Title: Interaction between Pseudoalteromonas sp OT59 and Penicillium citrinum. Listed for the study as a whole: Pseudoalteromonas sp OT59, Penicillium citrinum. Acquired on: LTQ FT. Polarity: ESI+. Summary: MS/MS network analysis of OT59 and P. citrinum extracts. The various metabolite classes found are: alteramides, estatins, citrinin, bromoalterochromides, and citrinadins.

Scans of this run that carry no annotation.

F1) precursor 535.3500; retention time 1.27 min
#m/z (Th)	height
219.0656	4
271.2269	12
287.1478	27
387.2952	2
417.0722	3
418.8552	7
441.2823	6
467.1943	100
476.4789	6
477.1883	6
478.1875	22
479.2838	10
490.3041	2
491.2332	3
496.1983	2
498.3264	5
499.2093	6
503.4584	2
506.2043	15
507.2572	2
516.3599	6
517.2913	12

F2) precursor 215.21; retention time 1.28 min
#m/z (Th)	height
90.9857	3
96.9022	2
98.8945	3
119.0056	9
131.0472	13
141.1419	3
144.1667	2
147.0710	7
158.9939	26
160.0548	10
169.0726	10
171.2095	3
172.0821	2
173.1446	6
185.0557	16
186.1396	9
187.1264	70
188.1074	4
197.1147	20
199.2153	8
200.0442	100
201.0702	11

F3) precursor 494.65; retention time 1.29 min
#m/z (Th)	height
258.8069	3
376.1364	3
376.8266	7
378.0488	4
378.8788	5
381.4119	4
426.3040	5
436.2312	9
437.1243	6
438.2429	3
446.3640	4
447.6947	5
448.4131	17
449.4010	8
450.4089	8
451.2839	5
458.0918	6
465.9842	6
466.9384	7
476.3673	100
477.4164	29
479.1061	6

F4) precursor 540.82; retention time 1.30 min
#m/z (Th)	height
309.1240	17
422.5072	23
424.7381	57
445.1458	10
454.2121	11
473.1688	20
479.7187	12
481.0656	33
482.0822	26
483.0168	93
484.1910	44
485.3769	15
496.1596	15
497.1787	24
502.4025	11
504.1472	21
508.4086	12
511.6637	13
512.3257	36
513.2845	15
522.2645	100
523.2820	39

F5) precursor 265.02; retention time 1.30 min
#m/z (Th)	height
151.1251	8
196.8937	62
204.1137	6
205.2189	18
206.8634	52
209.2435	6
219.1299	9
221.1201	17
222.1499	12
227.1233	9
228.9809	20
233.1161	29
236.1648	62
237.1432	23
243.7932	6
246.2786	9
247.1554	100
249.0852	94
250.1873	31
251.1635	11
255.1992	15
256.0959	7

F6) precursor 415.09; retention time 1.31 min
#m/z (Th)	height
295.0472	7
319.3565	7
327.1147	8
333.2959	35
335.2172	7
339.2216	11
347.1285	8
353.0956	8
355.1450	22
357.2335	100
367.1041	8
371.0087	8
374.8402	6
376.4346	16
377.4416	8
378.2394	8
379.0029	10
383.1803	6
386.3062	6
396.3036	15
397.0914	12
398.4688	5

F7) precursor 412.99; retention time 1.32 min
#m/z (Th)	height
207.0145	6
252.9122	6
295.0323	100
296.9177	13
301.2560	24
319.2972	12
333.4039	33
337.3578	27
339.1377	11
353.1281	14
355.2191	54
368.3716	9
370.9186	6
372.8758	9
374.9726	13
376.2573	59
377.2865	30
380.2648	6
394.1832	11
395.1891	12
397.2794	6
398.3209	13

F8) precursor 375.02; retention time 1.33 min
#m/z (Th)	height
217.0312	29
254.8174	10
256.7968	100
258.8741	80
275.2612	9
284.3105	4
306.1877	4
307.1385	4
314.3159	5
317.0281	86
318.1266	10
319.1313	7
330.1780	5
331.3168	6
333.3164	4
338.2473	9
339.1778	34
345.3437	4
346.4069	4
356.4415	37
357.2820	32
359.2247	6

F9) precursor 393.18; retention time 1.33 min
#m/z (Th)	height
256.8092	18
266.9176	28
268.2026	21
274.8814	19
278.2884	29
290.3270	15
325.1515	37
332.2060	26
333.2066	32
334.9343	40
347.1672	14
350.2693	14
355.2332	27
357.2339	38
358.1081	14
361.2139	18
364.2522	37
365.2683	16
374.1552	33
375.1470	100
376.1815	16
379.4282	14

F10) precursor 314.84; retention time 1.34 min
#m/z (Th)	height
96.9851	6
120.0847	4
132.1103	6
136.1000	43
178.9480	4
196.8047	53
198.7938	93
255.0293	11
258.0571	5
262.7883	4
268.1566	6
269.2917	4
272.1261	11
273.0245	5
279.1939	11
282.2164	22
286.1710	4
289.6835	64
290.2944	4
296.0811	49
297.1050	9
298.7037	100

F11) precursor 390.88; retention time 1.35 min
#m/z (Th)	height
217.0506	35
218.0749	13
265.0488	20
272.9559	16
274.9328	17
293.2336	26
294.1860	18
317.2131	13
323.0292	13
329.1187	14
330.0684	31
331.2097	18
332.1245	27
333.1199	56
334.1231	20
347.2862	14
354.3083	50
355.2775	97
360.3604	69
361.1438	13
372.1207	61
373.2070	100

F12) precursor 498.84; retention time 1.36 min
#m/z (Th)	height
236.1888	4
290.3626	4
367.2550	3
372.7623	2
380.2552	3
381.0545	3
437.3017	8
438.3093	2
440.2789	5
441.2091	5
442.2408	5
443.3241	2
449.2857	72
450.4444	7
455.3241	4
460.2121	2
462.2946	7
463.2452	2
467.2881	100
468.4130	9
480.4175	82
481.2741	4

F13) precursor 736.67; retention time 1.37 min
#m/z (Th)	height
236.2282	10
456.4171	83
474.4133	100
480.5378	41
498.5541	30
615.5665	4
617.6266	6
618.3409	8
619.4996	10
620.3292	9
675.5655	8
676.2750	26
677.1899	39
678.1620	65
691.4314	4
699.3378	9
700.3807	4
706.5869	4
707.3580	14
708.4596	4
717.4447	8
718.4052	4

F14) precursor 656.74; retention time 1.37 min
#m/z (Th)	height
375.1494	30
480.4928	13
537.4846	24
538.5558	53
539.8015	16
540.7927	57
567.5844	13
580.0670	13
596.0709	27
597.4272	44
598.2307	52
598.8832	33
600.3774	23
612.3062	23
613.3114	14
617.0454	19
618.2668	29
620.3232	100
624.2415	19
625.2596	16
638.1622	65
639.2556	32

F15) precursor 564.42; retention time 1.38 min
#m/z (Th)	height
293.1086	100
294.1611	4
431.2856	2
432.3187	5
433.4120	2
446.1594	1
504.3935	1
505.5215	3
506.2822	8
507.2826	3
508.3239	1
519.2092	14
520.3845	4
521.1786	1
527.3706	2
528.2362	2
533.3784	1
534.5208	1
535.3032	1
545.2661	11
546.3698	3
548.3201	2

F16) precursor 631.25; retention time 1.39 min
#m/z (Th)	height
290.3050	37
293.1931	10
510.3266	65
511.3890	20
512.5986	46
514.9918	27
562.4655	26
571.2753	12
572.2844	34
573.2180	18
581.4493	12
585.2324	9
586.4056	9
587.5542	9
594.5903	52
595.4034	100
598.2607	10
599.4104	34
600.4536	19
611.9080	7
612.5626	32
613.4376	9

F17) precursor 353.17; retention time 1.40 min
#m/z (Th)	height
195.1460	3
227.1954	2
232.9898	2
234.9393	6
236.8634	5
252.0825	1
275.0456	4
279.0001	1
292.8502	11
293.7121	1
295.0749	100
296.1702	4
297.1390	3
309.1622	13
311.2397	4
315.0789	3
317.0925	10
319.2688	3
320.3105	4
325.0255	3
335.3104	19
343.1562	2

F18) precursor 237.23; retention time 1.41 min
#m/z (Th)	height
80.8775	5
82.8965	6
110.1020	6
120.0728	6
132.9874	4
146.0802	8
163.0887	3
164.1716	5
166.0990	32
177.0265	5
181.0321	4
191.1440	7
192.1349	4
193.1621	4
205.1271	11
206.9427	36
209.1565	33
211.0758	3
219.0597	100
220.1459	10
222.0201	24
223.1023	21

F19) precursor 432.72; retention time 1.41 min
#m/z (Th)	height
162.0077	11
188.1301	8
190.1849	7
198.9573	12
202.0562	9
290.2240	67
298.2413	19
314.7479	21
316.9686	26
361.2794	12
363.3344	8
372.9643	21
374.2952	33
375.1689	100
376.2273	16
387.1254	6
389.3456	8
396.4842	6
397.1577	13
405.3818	9
414.1513	16
415.2721	41

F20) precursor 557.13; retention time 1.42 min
#m/z (Th)	height
293.2996	12
309.1275	100
325.0538	11
438.6860	35
439.4734	13
440.7092	54
441.3426	15
495.3478	23
496.3245	14
498.1826	22
499.0930	45
500.3975	13
501.3410	12
512.5917	29
513.3969	35
518.2682	11
520.4205	48
521.4583	13
525.3851	20
528.1705	15
538.2451	56
539.2402	51

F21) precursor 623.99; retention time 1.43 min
#m/z (Th)	height
293.2435	19
478.4060	31
505.1234	18
507.0609	49
507.8599	9
555.2535	10
561.3962	8
563.2679	34
565.0808	61
566.1583	27
567.3445	10
577.3726	12
578.7525	10
579.3542	45
580.3398	8
585.2159	16
587.2053	100
588.2393	18
592.3577	9
593.3984	9
605.2804	52
606.5421	15

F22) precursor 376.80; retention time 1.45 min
#m/z (Th)	height
218.2248	13
256.7905	37
258.7309	100
260.7572	48
302.2555	10
308.1158	8
309.0262	20
316.9314	58
318.2442	35
319.0716	41
320.1938	12
331.3048	10
333.3580	9
338.2403	8
339.2228	11
340.3162	31
341.1058	59
348.3117	12
349.3212	14
356.8354	9
358.0869	42
359.0995	56

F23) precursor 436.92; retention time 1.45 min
#m/z (Th)	height
319.0242	35
320.2949	17
320.9951	15
333.2929	17
363.3362	19
368.7364	16
376.2931	22
377.0685	53
378.1229	42
379.1995	79
392.3882	22
393.2116	19
399.1452	44
400.2543	52
401.1274	100
405.2259	16
408.0399	16
409.0879	14
418.4736	58
419.3261	52
421.1443	37
422.0661	18

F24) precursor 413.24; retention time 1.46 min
#m/z (Th)	height
287.2156	5
290.7617	6
292.7817	7
295.0480	75
296.9003	22
301.1912	7
319.2058	7
333.3065	42
337.3369	11
339.2614	6
345.0588	5
353.0018	14
355.1001	100
368.7063	9
372.8459	5
374.9162	5
375.8403	10
377.2661	16
385.2575	5
394.2770	12
395.1252	18
398.2019	6

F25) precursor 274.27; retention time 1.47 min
#m/z (Th)	height
180.1639	6
205.8512	2
208.0766	3
210.0322	3
216.1803	7
217.1841	16
218.2094	5
230.1128	14
230.9918	4
232.2945	4
236.0264	9
236.8541	10
238.0662	4
238.8307	6
244.9647	3
247.3074	36
254.2833	24
256.0633	100
257.0906	7
259.0388	21
260.2865	6
265.1330	3

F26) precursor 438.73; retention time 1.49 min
#m/z (Th)	height
206.8853	53
290.3431	24
318.6749	20
320.8269	36
322.1456	52
323.1886	62
334.1881	21
370.7673	75
377.8848	26
379.0353	47
380.1553	68
381.1931	78
395.2084	46
397.7502	27
400.0235	38
401.0785	40
402.0962	83
403.0415	96
406.3253	38
411.2200	21
420.1569	100
421.1978	94

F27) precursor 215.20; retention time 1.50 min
#m/z (Th)	height
96.9146	4
98.9317	2
118.9909	9
128.9350	3
131.1607	12
141.1087	4
145.1107	2
147.0709	9
158.9917	26
160.0418	11
169.0742	11
171.0372	1
172.0606	1
173.0626	6
179.1574	1
185.1136	18
186.1134	13
187.0346	62
188.0602	2
197.1064	27
199.9956	100
200.9954	1

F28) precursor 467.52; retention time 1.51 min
#m/z (Th)	height
293.1564	9
312.8522	2
345.2676	2
348.8208	8
350.7500	20
351.7973	2
385.3048	4
399.0563	3
407.1156	3
409.2463	9
410.3551	2
417.3119	12
418.4021	35
421.0854	2
423.2575	2
429.0096	2
431.2029	29
435.3288	32
436.3205	100
439.3592	3
449.3472	20
452.2988	3

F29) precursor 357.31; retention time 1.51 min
#m/z (Th)	height
217.0269	42
231.1912	6
245.2123	5
246.1483	4
251.0241	6
257.1535	5
267.0710	6
269.0457	57
277.2202	9
284.9890	7
286.1775	5
286.9034	21
296.7444	9
298.7781	13
300.1498	4
301.1570	5
313.1832	14
319.1967	80
321.2336	100
330.8667	4
339.2613	32
341.2358	4

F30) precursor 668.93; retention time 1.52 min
#m/z (Th)	height
434.7432	10
436.8870	10
481.3154	17
495.1153	10
548.4933	23
549.9718	24
550.7517	100
552.0098	26
552.7604	73
608.2178	14
608.8301	21
609.8075	10
610.4877	71
611.2056	24
624.4360	15
625.4127	9
629.9745	9
632.0004	40
632.8630	13
636.3518	8
650.2471	12
651.3136	26
